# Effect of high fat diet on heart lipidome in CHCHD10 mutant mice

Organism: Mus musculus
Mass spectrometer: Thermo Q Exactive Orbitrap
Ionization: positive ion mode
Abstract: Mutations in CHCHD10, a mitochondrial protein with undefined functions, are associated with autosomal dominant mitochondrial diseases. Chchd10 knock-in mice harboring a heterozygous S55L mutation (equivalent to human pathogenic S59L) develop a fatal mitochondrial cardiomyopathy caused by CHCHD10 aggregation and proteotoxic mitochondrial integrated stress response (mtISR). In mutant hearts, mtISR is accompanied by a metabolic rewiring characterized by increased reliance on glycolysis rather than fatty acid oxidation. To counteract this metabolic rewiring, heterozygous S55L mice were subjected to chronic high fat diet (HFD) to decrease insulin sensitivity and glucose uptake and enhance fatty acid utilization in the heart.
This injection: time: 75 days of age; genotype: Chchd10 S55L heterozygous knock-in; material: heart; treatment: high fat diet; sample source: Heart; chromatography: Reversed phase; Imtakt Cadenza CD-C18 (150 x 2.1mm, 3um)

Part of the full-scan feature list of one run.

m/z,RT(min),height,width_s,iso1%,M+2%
314.2682,5.62,1.0e6,8,19,-
450.3568,5.62,8.4e5,8,27,-
810.5987,5.62,6.2e5,12,-,-
788.6130,5.62,5.8e5,5,-,-
834.5962,5.62,5.1e5,14,50,-
296.2577,5.62,4.4e5,7,-,-
876.7991,5.62,4.0e5,10,-,-
782.5686,5.62,3.8e5,4,-,-
900.7984,5.62,3.7e5,8,-,-
723.5091,5.62,3.6e5,7,-,-
659.8033,5.62,3.3e5,9,112,-
885.6301,5.62,3.3e5,7,113,-
1066.7802,5.62,3.3e5,7,-,-
678.4759,5.62,3.2e5,13,-,-
908.1433,5.62,3.1e5,9,-,-
482.3234,5.64,1.3e6,7,25,-
530.2866,5.64,1.3e6,7,34,-
542.4065,5.64,7.6e5,8,85,-
569.3012,5.64,7.6e5,10,25,-
336.2501,5.64,5.1e5,8,20,-
284.3305,5.66,3.4e6,7,17,-
615.4545,5.66,8.1e5,8,75,-
710.5142,5.66,7.5e5,7,64,-
645.1289,5.66,4.8e5,8,88,-
520.3929,5.67,1.7e6,8,56,-
1022.7543,5.67,9.0e5,10,59,20
688.5000,5.67,6.3e5,8,95,-
693.8266,5.67,4.5e5,7,97,-
783.5628,5.67,3.7e5,11,77,-
630.4538,5.67,3.7e5,10,95,-
679.1514,5.69,4.4e5,7,102,-
619.3165,5.69,3.4e5,7,35,-
936.6627,5.69,3.4e5,8,83,-
298.3462,5.71,2.2e6,7,21,-
562.3494,5.71,1.5e6,8,41,9
593.4410,5.71,7.8e5,8,72,-
592.3366,5.71,5.4e5,8,34,-
615.7782,5.71,3.5e5,8,82,-
664.4764,5.73,4.1e5,10,103,-
761.5480,5.73,3.6e5,10,76,-
713.1737,5.73,3.4e5,8,119,-
339.2888,5.75,1.6e6,7,21,-
645.3322,5.75,1.4e6,8,35,8
666.4881,5.75,7.0e5,8,62,-
571.4281,5.75,6.6e5,10,73,-
533.2843,5.75,5.2e5,8,-,-
739.5353,5.75,4.5e5,8,83,-
511.3028,5.75,4.2e5,7,34,-
667.3141,5.75,3.7e5,10,33,-
644.4741,5.77,5.9e5,10,77,-
698.4982,5.77,4.5e5,7,118,-
649.8009,5.77,3.6e5,11,153,-
485.2866,5.79,6.1e5,8,23,-
313.2731,5.79,5.7e5,8,26,-
507.2691,5.79,5.3e5,8,28,-
595.3170,5.79,4.2e5,11,41,-
635.1253,5.79,3.6e5,10,122,-
467.2763,5.81,6.4e5,8,28,-
515.3833,5.81,5.3e5,8,31,-
508.3391,5.81,5.3e5,10,33,-
683.8234,5.81,4.8e5,10,98,-
717.5225,5.81,4.1e5,10,100,-
732.5199,5.81,4.0e5,8,134,-
586.4296,5.81,3.4e5,7,-,-
943.6710,5.81,3.3e5,8,110,-
302.3047,5.83,2.4e6,7,19,-
549.4151,5.83,1.4e6,10,64,-
284.2942,5.83,6.2e5,8,16,-
1080.7965,5.83,5.1e5,8,81,25
622.4621,5.85,6.5e5,10,72,-
669.1479,5.85,5.3e5,8,106,-
717.8456,5.85,5.1e5,8,112,-
994.7052,5.85,3.7e5,7,104,-
620.4502,5.85,3.4e5,8,69,-
666.3966,5.87,8.2e5,8,41,-
695.5092,5.87,4.5e5,8,86,-
504.3078,5.87,3.5e5,8,31,-
528.3079,5.89,2.7e6,7,27,6
550.2896,5.89,6.2e5,7,29,-
703.1705,5.89,5.5e5,10,107,-
395.2763,5.89,4.7e5,11,20,-
972.6917,5.89,4.1e5,7,75,-
1045.7386,5.89,3.1e5,8,105,-
342.3361,5.91,1.2e6,7,23,-
600.4480,5.91,5.7e5,8,72,-
688.4947,5.91,5.6e5,8,128,-
673.4963,5.91,5.5e5,8,67,-
654.4729,5.91,4.9e5,8,77,-
412.3413,5.91,4.3e5,8,23,-
668.4941,5.91,3.8e5,7,-,-
751.8685,5.91,3.2e5,8,128,-
518.3211,5.93,2.7e6,8,27,-
534.2950,5.93,8.0e5,8,26,-
476.3729,5.93,3.5e5,7,30,-
297.2419,5.95,1.4e6,10,21,-
270.3150,5.95,1.4e6,10,19,-
737.1928,5.95,5.0e5,8,116,-
450.3570,5.97,2.1e6,8,31,5
319.2238,5.97,1.8e6,8,20,-
279.2313,5.97,8.0e5,10,24,-
